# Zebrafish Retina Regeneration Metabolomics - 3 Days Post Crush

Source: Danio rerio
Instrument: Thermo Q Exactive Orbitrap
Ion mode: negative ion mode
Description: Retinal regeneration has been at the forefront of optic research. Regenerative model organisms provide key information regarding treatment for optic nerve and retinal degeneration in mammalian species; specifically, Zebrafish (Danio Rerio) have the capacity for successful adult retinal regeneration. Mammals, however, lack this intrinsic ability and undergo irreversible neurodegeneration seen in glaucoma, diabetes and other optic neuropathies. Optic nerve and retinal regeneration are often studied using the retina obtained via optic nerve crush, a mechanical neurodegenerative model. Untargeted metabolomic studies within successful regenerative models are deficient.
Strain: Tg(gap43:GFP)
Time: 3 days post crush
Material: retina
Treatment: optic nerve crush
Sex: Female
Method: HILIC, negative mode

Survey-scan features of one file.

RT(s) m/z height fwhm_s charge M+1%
40 159.939 6.2e6 9 - -
40 133.013 6.1e6 19 - -
40 141.016 4.4e6 15 - -
40 155.001 3.8e6 10 - -
40 183.934 8.9e5 9 - -
40 256.237 4.1e5 205 - -
41 132.923 9.3e5 28 - -
43 116.928 5.2e7 4 1 0
44 227.202 4.1e5 60 1 12
47 117.928 6.1e6 6 - -
47 159.939 5.7e6 4 - -
49 183.934 8.4e5 6 - -
51 155.001 3.8e6 7 - -
51 167.020 4.6e5 4 - -
52 99.925 9.3e5 10 - -
52 158.942 3.4e5 28 - -
53 116.927 5.7e7 3 1 0
53 159.939 6.3e6 17 - -
53 141.016 4.3e6 13 - -
53 183.934 9.0e5 10 - -
53 136.891 7.2e5 18 - -
53 284.268 3.0e5 194 - -
54 116.928 5.5e7 9 1 0
54 134.046 4.5e5 13 - -
56 117.928 6.0e6 6 - -
56 133.013 5.5e6 6 - -
57 99.925 9.3e5 7 - -
58 116.928 5.7e7 15 - -
62 117.928 6.2e6 6 - -
62 99.925 9.5e5 7 - -
66 117.928 6.7e6 5 - -
66 136.891 7.1e5 16 - -
67 293.177 1.9e6 164 1 19
68 329.153 2.7e5 159 1 26
73 158.938 5.7e7 32 - -
73 159.939 6.5e6 10 - -
73 99.925 8.9e5 6 - -
73 132.923 7.9e5 19 - -
73 101.023 3.2e5 34 - -
74 116.928 5.8e7 5 - -
